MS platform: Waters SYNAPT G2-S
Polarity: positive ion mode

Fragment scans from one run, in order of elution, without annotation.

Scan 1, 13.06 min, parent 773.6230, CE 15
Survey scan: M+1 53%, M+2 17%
peak_mz, Relative (%)
209.115, 3
280.267, 2
288.926, 2
341.020, 2
345.754, 2
397.419, 2
407.951, 3
445.280, 2
458.961, 2
489.351, 13
667.464, 4
694.425, 2
719.496, 2
773.622, 100

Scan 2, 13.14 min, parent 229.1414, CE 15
peak_mz, Relative (%)
124.083, 26
128.061, 42
145.091, 35
148.088, 100
150.077, 20
167.074, 20
171.033, 25
174.128, 55
189.113, 35
190.115, 35
191.115, 21
212.065, 24
215.067, 21
229.139, 35

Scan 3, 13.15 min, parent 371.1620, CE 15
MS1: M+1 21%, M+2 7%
peak_mz, Relative (%)
154.012, 50
172.108, 40
198.132, 40
226.212, 48
250.971, 100
283.267, 58
294.153, 60
297.210, 50
324.989, 31
328.964, 31
329.964, 50
330.943, 31
333.143, 40
371.167, 86

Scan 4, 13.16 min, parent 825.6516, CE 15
peak_mz, Relative (%)
204.108, 3
306.276, 3
355.330, 4
482.768, 5
537.488, 4
546.744, 3
575.511, 3
599.476, 3
708.020, 4
739.962, 3
740.104, 4
813.194, 3
823.857, 4
825.653, 100

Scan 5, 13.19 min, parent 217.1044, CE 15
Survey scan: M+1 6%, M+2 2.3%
peak_mz, Relative (%)
105.046, 29
120.082, 98
151.036, 100
153.071, 55
158.096, 37
160.111, 43
161.133, 76
171.962, 45
176.099, 41
176.129, 61
177.113, 39
179.000, 63
202.137, 98
217.103, 57

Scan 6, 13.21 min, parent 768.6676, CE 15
peak_mz, Relative (%)
275.762, 28
313.200, 33
400.266, 49
467.373, 100
468.382, 36
485.362, 56
495.399, 82
495.439, 66
496.402, 38
507.438, 38
536.477, 32
579.537, 91
625.522, 32
674.769, 29

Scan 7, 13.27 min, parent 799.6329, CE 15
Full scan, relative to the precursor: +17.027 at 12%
peak_mz, Relative (%)
226.953, 3
516.374, 4
517.386, 3
518.388, 3
559.436, 3
574.310, 5
576.879, 4
579.531, 3
606.558, 3
649.608, 3
686.857, 5
756.526, 4
775.522, 3
799.638, 100

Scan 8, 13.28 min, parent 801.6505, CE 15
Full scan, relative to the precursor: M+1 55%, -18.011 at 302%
peak_mz, Relative (%)
226.945, 6
242.848, 6
319.121, 6
387.135, 6
395.379, 7
419.269, 6
457.324, 14
471.873, 10
509.013, 8
518.387, 6
545.416, 6
684.077, 17
780.533, 7
801.649, 100

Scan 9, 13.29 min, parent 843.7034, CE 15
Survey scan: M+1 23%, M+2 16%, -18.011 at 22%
peak_mz, Relative (%)
106.951, 11
158.964, 11
216.921, 11
274.725, 8
277.212, 9
277.218, 13
545.453, 11
551.502, 15
587.450, 8
589.469, 7
589.481, 7
590.475, 10
599.501, 13
843.702, 100

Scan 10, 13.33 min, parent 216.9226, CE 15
peak_mz, Relative (%)
107.031, 32
127.022, 100
134.071, 36
134.084, 30
134.096, 68
135.069, 32
153.060, 87
171.119, 74
175.121, 32
194.767, 32

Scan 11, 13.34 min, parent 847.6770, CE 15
peak_mz, Relative (%)
109.103, 16
158.966, 17
184.072, 35
226.951, 47
282.842, 21
338.273, 18
371.162, 18
549.487, 18
567.443, 16
577.513, 20
603.531, 12
816.549, 20
840.145, 24
847.677, 100

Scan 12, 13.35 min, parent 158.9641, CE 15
peak_mz, Relative (%)
122.073, 50
132.079, 82
140.050, 74
142.066, 28
143.072, 56
147.070, 100

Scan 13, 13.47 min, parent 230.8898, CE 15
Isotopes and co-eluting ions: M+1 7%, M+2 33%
peak_mz, Relative (%)
103.027, 24
106.064, 30
107.060, 40
119.003, 26
129.910, 27
132.906, 28
150.915, 100
152.916, 22
152.934, 33
157.917, 27
168.926, 22
170.886, 28
209.918, 32
218.896, 31

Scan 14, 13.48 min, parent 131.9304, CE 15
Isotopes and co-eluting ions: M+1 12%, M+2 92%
peak_mz, Relative (%)
100.957, 100

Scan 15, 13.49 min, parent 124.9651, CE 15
peak_mz, Relative (%)
113.723, 100

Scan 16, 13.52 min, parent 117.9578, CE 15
peak_mz, Relative (%)
108.669, 100

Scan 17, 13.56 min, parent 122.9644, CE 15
peak_mz, Relative (%)
104.828, 100
116.082, 59

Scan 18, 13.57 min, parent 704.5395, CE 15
peak_mz, Relative (%)
171.077, 51
178.135, 36
257.020, 28
282.899, 29
294.151, 31
312.173, 30
325.057, 50
440.250, 44
443.161, 36
524.283, 55
538.700, 32
583.740, 28
590.326, 100
601.290, 48

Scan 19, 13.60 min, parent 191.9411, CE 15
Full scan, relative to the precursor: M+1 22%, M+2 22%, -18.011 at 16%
peak_mz, Relative (%)
107.050, 30
107.961, 21
110.090, 100
111.969, 54
113.962, 34
116.931, 23
134.892, 27
138.070, 43
157.937, 37
177.188, 51

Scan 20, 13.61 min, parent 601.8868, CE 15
peak_mz, Relative (%)
138.055, 100
153.137, 35
366.779, 32
406.172, 38
406.712, 32
420.775, 56
459.490, 38
488.772, 35
489.280, 35
576.796, 33
577.904, 68
580.913, 40
586.828, 51
596.007, 43

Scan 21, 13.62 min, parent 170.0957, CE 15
peak_mz, Relative (%)
113.964, 52
127.054, 53
131.071, 35
144.081, 60
152.060, 45
158.101, 100

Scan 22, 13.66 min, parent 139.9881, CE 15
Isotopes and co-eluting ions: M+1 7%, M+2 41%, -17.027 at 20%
peak_mz, Relative (%)
118.966, 100

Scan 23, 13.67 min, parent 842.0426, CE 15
peak_mz, Relative (%)
150.828, 38
266.166, 44
390.013, 40
552.483, 48
582.751, 34
638.726, 35
683.310, 48
721.487, 74
742.283, 60
753.630, 49
769.268, 42
812.753, 36
831.799, 78
837.837, 100

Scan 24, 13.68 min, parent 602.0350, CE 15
peak_mz, Relative (%)
146.835, 31
155.079, 28
273.163, 37
334.238, 51
361.211, 53
368.764, 43
382.975, 31
422.111, 32
442.485, 35
459.753, 30
464.727, 52
469.746, 42
492.783, 32
596.367, 100

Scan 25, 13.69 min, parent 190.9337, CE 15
peak_mz, Relative (%)
104.955, 27
107.049, 100
132.904, 22
132.919, 30
134.943, 19
135.042, 19
149.946, 20
151.930, 39
152.065, 27
152.947, 41
162.983, 27
185.860, 30

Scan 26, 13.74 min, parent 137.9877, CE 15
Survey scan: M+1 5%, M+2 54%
peak_mz, Relative (%)
116.974, 68
135.845, 100

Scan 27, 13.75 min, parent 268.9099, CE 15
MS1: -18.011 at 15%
peak_mz, Relative (%)
112.900, 100
140.980, 49
142.859, 92
143.942, 55
149.911, 49
155.894, 60
156.889, 53
164.924, 66
166.008, 51
182.939, 66
183.872, 62
191.827, 70
220.886, 57
230.952, 57

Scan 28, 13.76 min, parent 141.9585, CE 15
peak_mz, Relative (%)
103.723, 100

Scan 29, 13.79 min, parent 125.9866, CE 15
peak_mz, Relative (%)
108.622, 100

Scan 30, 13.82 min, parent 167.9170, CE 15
peak_mz, Relative (%)
108.078, 74
115.054, 77
151.912, 100
